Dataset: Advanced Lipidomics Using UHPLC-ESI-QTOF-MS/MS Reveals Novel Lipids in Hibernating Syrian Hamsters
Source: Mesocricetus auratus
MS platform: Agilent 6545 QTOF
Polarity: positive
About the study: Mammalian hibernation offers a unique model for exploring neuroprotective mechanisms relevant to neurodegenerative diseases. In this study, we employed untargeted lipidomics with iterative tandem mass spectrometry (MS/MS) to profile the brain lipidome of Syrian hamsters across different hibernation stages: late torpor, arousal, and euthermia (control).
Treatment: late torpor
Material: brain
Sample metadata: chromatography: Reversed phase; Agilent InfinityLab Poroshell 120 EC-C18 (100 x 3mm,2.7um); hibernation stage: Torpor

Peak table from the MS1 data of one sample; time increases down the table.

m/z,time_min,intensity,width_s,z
636.639,11.91,2.6e3,6,-
823.512,11.91,1.7e3,18,-
856.731,11.91,1.5e3,4,-
682.629,11.91,1.2e3,16,-
169.966,11.91,1.1e3,200,-
544.449,11.91,1.0e3,13,-
602.586,11.92,4.3e3,5,1
614.483,11.92,3.9e3,414,-
1171.320,11.92,3.8e3,4,1
827.573,11.92,2.1e3,5,-
1131.295,11.92,2.0e3,4,-
1130.294,11.92,1.6e3,4,-
655.602,11.92,1.2e3,13,-
522.597,11.94,5.5e3,23,1
651.532,11.94,3.4e3,5,-
767.652,11.94,3.0e3,18,1
936.649,11.94,1.6e3,4,-
729.608,11.94,1.4e3,19,-
579.582,11.96,2.5e3,7,-
857.650,11.96,2.4e3,5,-
769.662,11.96,1.7e3,5,-
753.635,11.96,1.6e3,35,1
566.564,11.96,1.5e3,31,-
711.590,11.96,1.2e3,13,-
932.675,11.97,4.3e3,8,1
812.614,11.97,4.0e3,5,-
600.470,11.97,3.5e3,410,-
104.107,11.97,2.3e3,13,-
799.668,11.97,2.1e3,7,-
659.506,11.97,2.1e3,8,-
684.570,11.97,2.0e3,7,-
540.532,11.97,1.8e3,15,-
572.452,11.97,1.7e3,89,-
758.647,11.97,1.6e3,7,-
580.579,11.97,1.5e3,13,-
898.745,11.99,5.4e3,3,-
858.666,11.99,5.1e3,4,-
667.645,11.99,4.8e3,24,-
796.584,11.99,4.1e3,4,-
920.640,11.99,3.7e3,9,1
628.550,11.99,2.5e3,4,-
741.638,11.99,1.7e3,21,-
894.621,11.99,1.6e3,22,-
752.659,11.99,1.3e3,21,-
637.587,11.99,1.3e3,27,-
873.734,12.01,4.9e3,3,-
766.575,12.01,3.6e3,7,-
788.556,12.01,2.7e3,8,-
740.638,12.01,1.9e3,13,-
854.596,12.01,1.9e3,7,-
845.608,12.01,1.8e3,14,-
610.583,12.01,1.8e3,20,-
919.667,12.01,1.7e3,6,-
554.531,12.01,1.4e3,50,-
694.630,12.01,1.3e3,18,-
415.274,12.01,1.0e3,45,-
143.125,12.01,1.0e3,12,-
830.603,12.02,5.6e3,6,1
654.649,12.02,4.8e3,4,-
550.628,12.02,4.5e3,26,1
1245.338,12.02,4.1e3,4,1
852.586,12.02,3.5e3,5,-
826.633,12.02,2.5e3,5,-
773.537,12.02,2.2e3,26,-
715.589,12.02,1.5e3,23,-
753.666,12.02,1.4e3,28,-
651.604,12.02,1.2e3,22,-
571.431,12.02,1.2e3,23,-
533.443,12.04,4.9e3,37,-
155.154,12.04,3.9e3,378,-
621.520,12.04,3.9e3,33,1
643.597,12.04,2.8e3,4,-
602.571,12.04,2.6e3,4,-
585.445,12.04,2.1e3,34,-
750.555,12.04,1.2e3,8,-
759.523,12.04,1.2e3,13,-
798.675,12.06,5.2e3,7,-
685.435,12.06,5.0e3,13,1
882.749,12.06,4.8e3,3,1
691.506,12.06,3.1e3,4,-
724.688,12.06,2.8e3,5,-
737.539,12.06,2.6e3,24,1
680.480,12.06,2.6e3,26,-
665.593,12.06,1.6e3,8,-
525.499,12.06,1.1e3,11,-
242.284,12.06,1.1e3,324,-
397.367,12.07,3.9e3,4,-
627.566,12.07,3.8e3,6,-
868.677,12.07,3.4e3,9,1
586.541,12.07,3.0e3,5,-
591.495,12.07,3.0e3,5,-
656.589,12.07,2.9e3,6,1
781.666,12.07,2.7e3,18,-
608.606,12.07,2.1e3,22,-
865.720,12.07,2.0e3,10,1
628.560,12.07,2.0e3,5,-
635.614,12.07,1.7e3,7,-
537.395,12.09,5.7e3,19,1
516.418,12.09,3.6e3,35,1
655.565,12.09,3.4e3,6,-
